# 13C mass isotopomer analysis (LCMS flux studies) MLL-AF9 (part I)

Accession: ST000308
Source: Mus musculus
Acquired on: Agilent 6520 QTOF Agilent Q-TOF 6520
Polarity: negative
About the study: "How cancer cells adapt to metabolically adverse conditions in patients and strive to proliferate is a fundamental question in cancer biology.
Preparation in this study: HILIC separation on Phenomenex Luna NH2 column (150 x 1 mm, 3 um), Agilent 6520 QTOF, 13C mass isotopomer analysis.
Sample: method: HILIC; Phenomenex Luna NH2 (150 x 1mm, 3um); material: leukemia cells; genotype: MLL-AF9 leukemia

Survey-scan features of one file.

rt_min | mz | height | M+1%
27.10 | 331.103 | 2.2e3 | -
27.10 | 497.283 | 1.8e3 | -
27.10 | 389.120 | 1.3e3 | -
27.10 | 530.295 | 1.2e3 | -
27.10 | 249.974 | 1.2e3 | -
27.14 | 543.278 | 1.3e3 | -
27.14 | 461.260 | 1.3e3 | -
27.15 | 195.809 | 2.3e3 | -
27.15 | 420.084 | 1.5e3 | -
27.15 | 446.219 | 1.4e3 | -
27.17 | 525.115 | 2.7e3 | 35
27.17 | 421.076 | 1.2e3 | -
27.19 | 513.070 | 2.7e3 | 46
27.19 | 458.228 | 1.9e3 | -
27.19 | 176.044 | 1.3e3 | -
27.20 | 513.067 | 2.3e3 | 55
27.20 | 236.175 | 1.5e3 | -
27.20 | 343.089 | 1.3e3 | -
27.22 | 587.106 | 2.3e3 | 62
27.22 | 484.135 | 1.6e3 | -
27.22 | 469.240 | 1.3e3 | -
27.22 | 401.196 | 1.3e3 | -
27.24 | 461.039 | 1.8e3 | -
27.24 | 548.103 | 1.5e3 | -
27.24 | 313.087 | 1.2e3 | -
27.27 | 347.090 | 5.5e3 | 31
27.27 | 387.061 | 5.0e3 | 21
27.27 | 597.100 | 3.0e3 | -
27.27 | 945.001 | 1.3e3 | -
27.29 | 649.207 | 2.4e3 | -
27.29 | 197.806 | 2.2e3 | -
27.29 | 537.042 | 1.9e3 | -
27.29 | 541.150 | 1.5e3 | -
27.29 | 474.238 | 1.3e3 | -
27.29 | 456.236 | 1.2e3 | -
27.30 | 931.491 | 1.8e3 | 87
27.30 | 623.088 | 1.4e3 | 52
27.30 | 570.100 | 1.2e3 | -
27.32 | 483.134 | 3.3e3 | -
27.32 | 944.519 | 1.8e3 | -
27.32 | 939.493 | 1.3e3 | -
27.34 | 472.253 | 1.6e3 | -
27.34 | 959.244 | 1.2e3 | -
27.35 | 966.006 | 2.1e3 | -
27.37 | 1140.076 | 4.8e3 | 125
27.37 | 525.133 | 3.8e3 | -
27.37 | 663.456 | 1.9e3 | -
27.37 | 543.289 | 1.3e3 | -
27.39 | 343.085 | 3.0e3 | -
27.39 | 943.528 | 2.5e3 | 78
27.39 | 958.248 | 2.1e3 | -
27.39 | 957.251 | 1.9e3 | -
27.39 | 493.105 | 1.5e3 | -
27.39 | 953.497 | 1.3e3 | -
27.40 | 471.761 | 1.4e3 | -
27.40 | 937.480 | 1.3e3 | -
27.42 | 1141.583 | 2.8e3 | -
27.42 | 889.487 | 2.6e3 | 64
27.42 | 569.096 | 2.2e3 | -
27.45 | 451.160 | 4.7e3 | 47
27.45 | 941.515 | 3.9e3 | -
27.45 | 772.515 | 3.5e3 | 54
27.45 | 897.285 | 2.8e3 | 70
27.45 | 458.238 | 2.4e3 | -
27.45 | 793.312 | 2.2e3 | 55
27.47 | 819.306 | 5.3e3 | 60
27.49 | 965.514 | 3.4e3 | 61
27.49 | 471.258 | 3.2e3 | -
27.49 | 784.510 | 1.9e3 | -
27.50 | 470.254 | 5.8e3 | 39
27.54 | 289.061 | 2.1e3 | -
27.54 | 136.890 | 1.6e3 | -
27.55 | 421.099 | 1.3e3 | -
27.57 | 134.893 | 3.5e3 | -
27.57 | 620.436 | 2.8e3 | -
27.57 | 609.054 | 2.7e3 | 41
27.57 | 942.517 | 2.3e3 | -
27.57 | 422.106 | 1.2e3 | -
27.59 | 423.091 | 2.3e3 | -
27.59 | 623.101 | 2.2e3 | -
27.59 | 608.056 | 2.0e3 | -
27.60 | 599.107 | 4.6e3 | 53
27.60 | 723.507 | 3.5e3 | -
27.60 | 561.252 | 3.1e3 | 47
27.60 | 621.113 | 3.0e3 | 57
27.60 | 647.459 | 2.3e3 | -
27.60 | 601.117 | 1.5e3 | -
27.60 | 331.100 | 1.3e3 | -
27.60 | 388.131 | 1.2e3 | -
27.62 | 419.083 | 4.4e3 | 38
27.62 | 405.032 | 1.8e3 | -
27.62 | 274.050 | 1.6e3 | -
27.62 | 716.510 | 1.2e3 | -
27.64 | 617.119 | 4.4e3 | 48
27.64 | 713.060 | 3.8e3 | 59
27.64 | 818.474 | 3.3e3 | 53
27.64 | 345.085 | 3.2e3 | 33
27.64 | 619.129 | 2.3e3 | 57
27.64 | 306.074 | 1.8e3 | -
27.64 | 695.462 | 1.8e3 | 67
27.64 | 312.908 | 1.5e3 | -
27.64 | 782.492 | 1.5e3 | -
27.64 | 273.154 | 1.3e3 | -
27.64 | 533.038 | 1.2e3 | -
27.65 | 646.452 | 4.5e3 | -
27.65 | 607.055 | 3.6e3 | -
27.65 | 715.069 | 3.3e3 | -
27.65 | 232.923 | 2.1e3 | -
27.65 | 851.136 | 1.6e3 | -
27.65 | 544.116 | 1.5e3 | -
27.65 | 724.507 | 1.4e3 | -
27.65 | 306.078 | 1.3e3 | -
27.65 | 260.919 | 1.3e3 | -
27.65 | 798.520 | 1.2e3 | -
27.67 | 271.156 | 3.0e3 | -
27.67 | 400.053 | 1.9e3 | -
27.67 | 483.144 | 1.4e3 | -
27.67 | 892.492 | 1.3e3 | -
27.67 | 261.053 | 1.2e3 | -
27.69 | 673.478 | 5.1e3 | 39
27.69 | 820.475 | 2.3e3 | -
27.69 | 787.202 | 2.2e3 | -
27.69 | 473.095 | 1.5e3 | -
27.69 | 312.170 | 1.5e3 | -
27.69 | 486.245 | 1.3e3 | -
27.69 | 195.030 | 1.3e3 | -
27.69 | 326.187 | 1.2e3 | -
27.69 | 249.158 | 1.2e3 | -
27.70 | 749.443 | 2.9e3 | -
27.72 | 399.051 | 6.1e3 | -
27.72 | 482.251 | 3.7e3 | 31
27.72 | 211.078 | 3.3e3 | 21
27.72 | 967.519 | 1.4e3 | -
27.74 | 339.198 | 2.8e3 | -
27.74 | 174.954 | 1.4e3 | -
27.75 | 458.235 | 1.2e3 | -
27.77 | 613.159 | 4.5e3 | 56
27.77 | 960.021 | 1.8e3 | -
27.77 | 820.557 | 1.8e3 | -
27.77 | 463.275 | 1.4e3 | -
27.79 | 311.167 | 5.3e3 | -
27.79 | 482.754 | 1.9e3 | -
27.80 | 788.207 | 1.7e3 | -
27.80 | 791.167 | 1.7e3 | -
27.80 | 698.466 | 1.5e3 | -
27.80 | 967.010 | 1.4e3 | -
27.80 | 852.136 | 1.2e3 | -
27.82 | 443.230 | 4.8e3 | -
27.82 | 543.129 | 2.4e3 | -
27.82 | 945.513 | 2.0e3 | -
27.82 | 750.448 | 1.4e3 | 64
27.82 | 524.112 | 1.3e3 | -
27.82 | 199.169 | 1.2e3 | -
27.84 | 822.557 | 5.3e3 | -
27.84 | 343.085 | 2.4e3 | -
27.84 | 1142.086 | 1.5e3 | -
27.84 | 853.134 | 1.4e3 | -
27.87 | 868.489 | 3.0e3 | -
27.87 | 437.266 | 1.9e3 | -
27.87 | 232.923 | 1.7e3 | -
27.89 | 724.494 | 2.0e3 | -
27.89 | 585.107 | 1.2e3 | -
27.90 | 763.171 | 1.9e3 | 75
27.90 | 870.491 | 1.7e3 | -
27.92 | 467.127 | 3.4e3 | 29
27.92 | 886.532 | 1.4e3 | -
27.94 | 869.492 | 1.8e3 | -
27.94 | 227.198 | 1.3e3 | -
27.95 | 791.172 | 2.0e3 | 56
27.97 | 789.080 | 2.2e3 | 52
27.97 | 731.112 | 2.0e3 | 43
27.97 | 419.251 | 1.7e3 | -
27.97 | 913.562 | 1.3e3 | -
27.99 | 580.106 | 3.1e3 | -
27.99 | 946.515 | 1.3e3 | -
28.00 | 673.127 | 1.9e3 | 61
28.00 | 790.542 | 1.8e3 | -
28.00 | 884.458 | 1.7e3 | -
28.00 | 744.164 | 1.6e3 | -
28.02 | 885.545 | 2.7e3 | -
28.02 | 529.078 | 1.6e3 | -
28.02 | 286.100 | 1.4e3 | -
28.04 | 823.550 | 2.9e3 | -
28.04 | 745.163 | 1.2e3 | -
28.05 | 700.499 | 2.7e3 | -
28.07 | 741.168 | 5.0e3 | 53
28.07 | 541.161 | 4.6e3 | 43
28.07 | 847.569 | 4.5e3 | -
28.07 | 808.510 | 2.2e3 | 65
28.07 | 946.013 | 1.8e3 | -
28.07 | 595.128 | 1.5e3 | -
28.07 | 329.090 | 1.3e3 | -
28.07 | 390.309 | 1.3e3 | -
28.09 | 853.540 | 1.8e3 | -
28.09 | 886.547 | 1.6e3 | -
28.09 | 839.551 | 1.4e3 | -
28.10 | 833.120 | 5.2e3 | 72
28.10 | 737.178 | 4.7e3 | 67
28.10 | 698.483 | 1.4e3 | -
28.10 | 655.097 | 1.3e3 | -
